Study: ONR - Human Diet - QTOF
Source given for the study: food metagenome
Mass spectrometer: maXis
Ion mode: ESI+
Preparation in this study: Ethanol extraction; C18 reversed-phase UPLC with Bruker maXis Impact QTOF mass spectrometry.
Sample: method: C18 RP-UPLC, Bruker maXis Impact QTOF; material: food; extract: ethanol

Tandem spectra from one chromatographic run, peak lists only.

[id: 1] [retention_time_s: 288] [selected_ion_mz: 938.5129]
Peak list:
135.0029   1.70
380.3229   2.02
894.5334   5.26
895.5460   3.12
896.5466   3.27
935.5398   2.26
938.5096   100.00

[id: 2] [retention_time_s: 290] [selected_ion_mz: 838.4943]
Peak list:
622.0381   4.31
644.0031   3.39
838.4964   100.00

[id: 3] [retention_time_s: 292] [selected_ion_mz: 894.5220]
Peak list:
894.5216   100.00

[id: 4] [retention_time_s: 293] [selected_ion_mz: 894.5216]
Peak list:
135.0043   0.60
894.5217   100.00

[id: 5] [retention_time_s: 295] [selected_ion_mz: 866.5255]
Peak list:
135.0030   8.31
864.5063   4.00
866.5247   100.00

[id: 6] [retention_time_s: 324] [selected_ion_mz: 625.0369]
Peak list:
477.9896   4.13
540.0062   11.24
558.0171   3.65
622.0288   100.00
623.0317   18.54

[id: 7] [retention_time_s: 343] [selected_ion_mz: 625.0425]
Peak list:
477.9890   4.32
540.0073   11.48
558.0173   3.42
622.0286   100.00
623.0319   18.40

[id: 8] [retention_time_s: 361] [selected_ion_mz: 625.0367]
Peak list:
477.9897   4.25
540.0062   11.04
558.0161   3.77
622.0288   100.00
623.0319   16.77

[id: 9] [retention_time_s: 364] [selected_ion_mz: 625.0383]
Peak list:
477.9896   3.85
540.0059   10.89
558.0161   3.58
622.0286   100.00
623.0314   16.93

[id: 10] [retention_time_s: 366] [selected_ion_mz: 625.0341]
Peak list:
477.9901   3.96
540.0066   10.34
558.0165   3.53
622.0285   100.00
623.0320   18.81

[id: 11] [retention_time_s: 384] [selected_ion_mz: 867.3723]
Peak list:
184.0776   6.43
437.1942   13.60
438.1873   5.41
453.1681   100.00
454.1699   34.45
455.1668   17.11
863.4205   6.43
864.4209   6.02

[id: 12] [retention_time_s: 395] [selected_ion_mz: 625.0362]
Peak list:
477.9893   4.47
540.0062   11.35
558.0176   3.41
622.0288   100.00
623.0319   18.63

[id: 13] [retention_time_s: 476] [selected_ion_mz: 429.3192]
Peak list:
107.0890   3.08
311.2982   11.22
391.2655   5.21
429.3199   100.00

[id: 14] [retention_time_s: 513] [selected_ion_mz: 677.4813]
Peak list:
184.0747   38.04
495.4046   15.28
533.4136   5.64
677.4814   100.00

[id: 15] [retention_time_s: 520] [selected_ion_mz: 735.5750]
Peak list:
184.0731   33.57
185.0788   4.76
304.2640   97.71
305.2674   25.78
306.2797   100.00
307.2837   16.00
313.2665   4.17
322.2749   10.55
335.2571   7.38
337.2741   12.57
379.2830   13.17
733.4779   3.13

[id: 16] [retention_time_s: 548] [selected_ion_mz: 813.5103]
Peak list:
184.0734   100.00
185.0762   6.12
813.5130   20.54

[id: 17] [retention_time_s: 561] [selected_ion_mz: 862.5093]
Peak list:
146.9819   27.81
184.0740   12.73
262.0532   10.04
263.2351   6.18
599.5029   31.91
600.5051   28.42
601.5108   11.33
605.4829   9.83
621.4819   16.86
622.4891   19.65
725.5634   6.39
745.4823   40.06
746.4715   16.11
747.4829   6.34
778.5298   4.83
780.5525   4.35
804.4697   4.57
804.5482   100.00
805.5576   46.24
806.5656   8.81
812.5121   4.89
862.5075   12.56

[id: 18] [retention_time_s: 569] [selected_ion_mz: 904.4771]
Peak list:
104.1067   7.44
121.1014   4.99
164.0080   5.26
188.0926   5.94
220.0372   8.25
286.0676   5.08
286.9909   6.08
303.9814   7.30
304.0804   5.26
305.9804   92.38
306.9850   25.85
597.4143   5.80
599.4977   9.48
600.5016   5.53
603.5305   100.00
604.5393   40.04
605.5489   5.53
624.2500   4.99
635.4667   5.08
778.5285   5.12
822.5640   8.21
904.4786   37.28

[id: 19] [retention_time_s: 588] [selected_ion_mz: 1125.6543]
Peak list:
337.2710   1.47
600.5012   0.62
618.5157   0.82
804.5511   0.52
845.4153   2.16
846.4234   1.23
847.4246   0.69
963.6113   0.58
1125.6549   100.00

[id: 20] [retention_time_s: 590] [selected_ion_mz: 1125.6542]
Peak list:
184.0731   2.42
784.4793   1.40
804.5652   1.20
845.4198   3.33
846.4249   1.31
1125.6561   100.00

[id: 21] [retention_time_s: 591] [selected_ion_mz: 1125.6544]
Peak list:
337.2734   2.55
617.5047   1.37
784.4943   3.01
785.4911   1.61
845.4192   3.10
1125.6545   100.00

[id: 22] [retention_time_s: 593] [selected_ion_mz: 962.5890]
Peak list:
681.3462   8.11
682.3492   2.88
683.3608   7.64
684.3644   2.13
799.5343   1.77
962.5895   100.00

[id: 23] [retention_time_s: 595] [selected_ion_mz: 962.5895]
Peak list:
681.3480   8.67
682.3486   2.35
683.3608   7.20
684.3602   2.37
736.5403   1.34
799.5330   2.34
962.5892   100.00

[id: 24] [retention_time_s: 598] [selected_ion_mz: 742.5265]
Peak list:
184.0734   6.76
306.2796   100.00
307.2829   21.31
337.2743   11.43

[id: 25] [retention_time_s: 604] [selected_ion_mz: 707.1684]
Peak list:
184.0734   100.00
185.0770   7.29
355.0693   4.33
356.0722   3.45
357.0681   5.86
707.1684   44.48

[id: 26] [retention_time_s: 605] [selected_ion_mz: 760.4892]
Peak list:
120.9661   13.28
164.0084   26.56
184.0734   25.29
195.0029   4.10
306.2806   4.26
337.2736   9.88
426.2389   5.53
439.2213   5.85
457.2327   100.00
458.2350   18.76
597.4889   11.69
598.4913   4.81
619.4690   21.25
620.4735   8.53
717.4461   9.71
718.4470   4.17
760.4877   15.78

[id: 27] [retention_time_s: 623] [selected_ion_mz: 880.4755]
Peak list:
104.1068   5.47
283.0223   3.59
289.9879   3.71
303.9859   6.98
305.9808   100.00
306.9830   21.13
307.9825   4.11
880.4774   43.07

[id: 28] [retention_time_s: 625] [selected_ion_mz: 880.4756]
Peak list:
104.1078   3.07
283.0159   3.10
303.9835   6.75
305.9811   100.00
306.9816   14.81
307.9837   4.66
880.4764   50.15

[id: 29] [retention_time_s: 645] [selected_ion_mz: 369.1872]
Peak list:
121.0601   44.94
123.0426   54.67
137.0573   63.03
179.0674   100.00
181.0822   37.45
209.0794   40.11
309.1632   37.89
367.1728   44.50
367.2069   39.67
369.1871   38.77

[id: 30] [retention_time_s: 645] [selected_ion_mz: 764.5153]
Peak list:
120.9664   32.50
164.0081   71.78
184.0733   100.00
185.0765   24.43
186.0779   21.81
337.2719   7.06
439.2233   12.95
457.2329   77.59
458.2365   16.54
599.5037   35.33
600.5062   14.75
601.5057   3.90
621.4856   52.00
622.4902   24.80
623.4941   3.79
627.5314   4.59
639.4942   4.30
719.4625   22.99
720.4633   11.79
761.5867   8.10
762.5045   52.64
764.5175   13.90

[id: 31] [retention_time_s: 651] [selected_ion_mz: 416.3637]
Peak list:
150.0674   18.93
151.0751   100.00
152.0804   14.45
177.0918   6.05
191.1077   15.21
192.1092   3.92
416.3648   27.69

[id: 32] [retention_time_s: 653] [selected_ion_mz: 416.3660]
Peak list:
150.0675   22.69
151.0753   100.00
152.0801   12.43
164.0830   4.50
177.0904   4.82
191.1071   17.33
192.1098   3.63
416.3666   22.56

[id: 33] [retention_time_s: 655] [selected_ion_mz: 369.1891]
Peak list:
123.0411   66.67
137.0589   46.66
165.0709   42.24
179.1045   60.58
181.0827   87.27
183.0598   45.55
209.0789   51.67
221.1112   47.77
237.1102   100.00
251.1280   50.00
281.0980   55.01
295.1545   44.47
369.1860   69.45

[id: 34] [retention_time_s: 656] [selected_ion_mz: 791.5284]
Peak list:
184.0741   11.57
337.2746   8.61
439.2302   2.66
457.2324   7.35
459.2169   3.46
502.3288   3.29
511.2840   4.32
535.2943   11.00
536.2962   3.46
603.5439   2.66
721.4794   2.76
789.4321   2.89
789.5568   4.22
789.8564   4.79
791.5267   100.00

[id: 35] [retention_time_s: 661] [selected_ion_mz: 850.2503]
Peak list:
149.0453   7.70
223.0652   23.06
225.0433   8.47
267.0000   8.42
281.0504   12.94
285.0099   16.76
297.0845   8.42
299.0625   35.38
300.0628   11.90
341.0191   18.31
355.0699   100.00
356.0706   32.89
357.0708   24.96
359.0290   33.15
360.0278   9.05
371.1032   30.54
372.0999   15.48
373.0966   8.11
415.0375   9.81
429.0880   26.05
430.0884   10.45
445.1195   8.77

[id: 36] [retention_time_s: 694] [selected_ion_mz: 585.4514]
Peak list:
123.0419   6.69
137.0559   6.18
165.0898   6.52
183.0660   4.67
195.0996   4.89
209.0786   9.56
265.1066   4.44
281.1354   8.15
311.1475   6.07
313.1259   4.55
323.1506   6.97
529.3856   9.50
558.0194   4.67
582.3782   6.29
583.2743   11.63
583.3781   8.83
583.4710   5.90
585.4501   100.00

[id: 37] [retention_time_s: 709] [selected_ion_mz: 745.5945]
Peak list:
95.0864   2.38
179.0650   2.28
195.0987   5.84
255.1159   3.49
267.1169   2.49
313.1699   2.36
465.3594   1.99
467.3661   3.17
489.3523   11.85
490.3619   3.70
551.5015   5.92
552.5099   2.73
603.5332   3.83
604.5373   4.14
743.3740   2.96
743.4589   9.77
743.6172   4.59
745.5938   100.00

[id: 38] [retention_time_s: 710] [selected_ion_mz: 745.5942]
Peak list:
123.0416   4.01
137.0567   3.47
193.0829   3.36
195.1004   7.15
205.0853   2.42
223.0928   3.04
237.1108   3.41
295.1492   2.66
329.1510   3.90
341.1521   2.37
426.2485   2.39
461.2087   2.77
463.2161   2.53
467.3722   5.49
489.3574   16.70
490.3639   4.57
551.5176   3.31
573.4863   4.14
603.5298   3.71
743.4493   6.51
743.6145   3.07
745.5945   100.00

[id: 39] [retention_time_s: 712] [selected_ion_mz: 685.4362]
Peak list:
685.4359   100.00

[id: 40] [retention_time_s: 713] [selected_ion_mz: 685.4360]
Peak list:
685.4361   100.00

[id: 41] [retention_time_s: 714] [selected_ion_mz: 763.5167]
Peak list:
101.0707   100.00
120.9646   4.13
123.0405   4.86
164.0102   6.32
184.0738   44.56
185.0763   16.93
186.0765   6.36
197.0876   3.35
237.1069   4.90
259.0888   4.34
337.2736   9.75
439.2149   5.59
457.2338   58.06
458.2374   13.96
459.2418   9.28
493.3875   3.96
621.4826   6.36
760.5701   6.74
761.7634   4.38
763.5171   8.42

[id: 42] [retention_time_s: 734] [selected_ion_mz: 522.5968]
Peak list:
123.0413   2.70
163.0716   2.42
165.0518   1.63
181.0853   1.97
193.0839   2.11
197.0789   1.75
209.0765   2.23
221.1130   2.86
235.1323   2.74
251.1282   2.49
253.1407   1.75
263.1286   2.58
267.1201   3.24
281.1012   1.79
291.1578   2.92
293.1546   2.07
309.1697   2.44
405.2186   2.21
519.2801   2.33
519.3342   2.13
520.4199   2.92
522.5977   100.00

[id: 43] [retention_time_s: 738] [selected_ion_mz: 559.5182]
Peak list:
123.0441   3.32
137.0585   4.44
181.0843   7.35
193.0847   3.36
209.0776   6.09
237.1091   3.17
267.1236   3.29
275.1661   3.44
295.1459   4.67
313.1657   2.95
501.4033   4.18
557.2996   3.99
557.3369   3.81
557.4359   8.96
559.5143   100.00

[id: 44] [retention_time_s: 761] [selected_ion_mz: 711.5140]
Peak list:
643.5285   100.00
644.5325   46.31
645.5363   13.82

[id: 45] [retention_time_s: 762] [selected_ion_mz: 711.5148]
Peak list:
643.5276   100.00
644.5322   56.01
645.5367   10.02

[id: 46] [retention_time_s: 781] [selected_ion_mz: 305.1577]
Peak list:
249.1097   4.84
303.1413   15.73
305.1577   100.00

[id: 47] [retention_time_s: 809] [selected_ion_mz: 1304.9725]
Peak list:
622.0208   8.45
683.9435   21.74
685.9456   8.36
701.9593   100.00
702.9772   10.14
703.9572   44.48
704.9688   7.29
711.9545   20.73
713.9469   7.64
713.9902   5.07
1304.9607   15.75

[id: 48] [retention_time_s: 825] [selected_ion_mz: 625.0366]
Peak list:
477.9896   4.42
540.0057   11.48
558.0162   3.48
622.0289   100.00
623.0316   17.96

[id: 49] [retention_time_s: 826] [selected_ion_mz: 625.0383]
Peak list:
477.9893   4.44
540.0064   10.96
558.0166   3.42
622.0285   100.00
623.0312   17.61
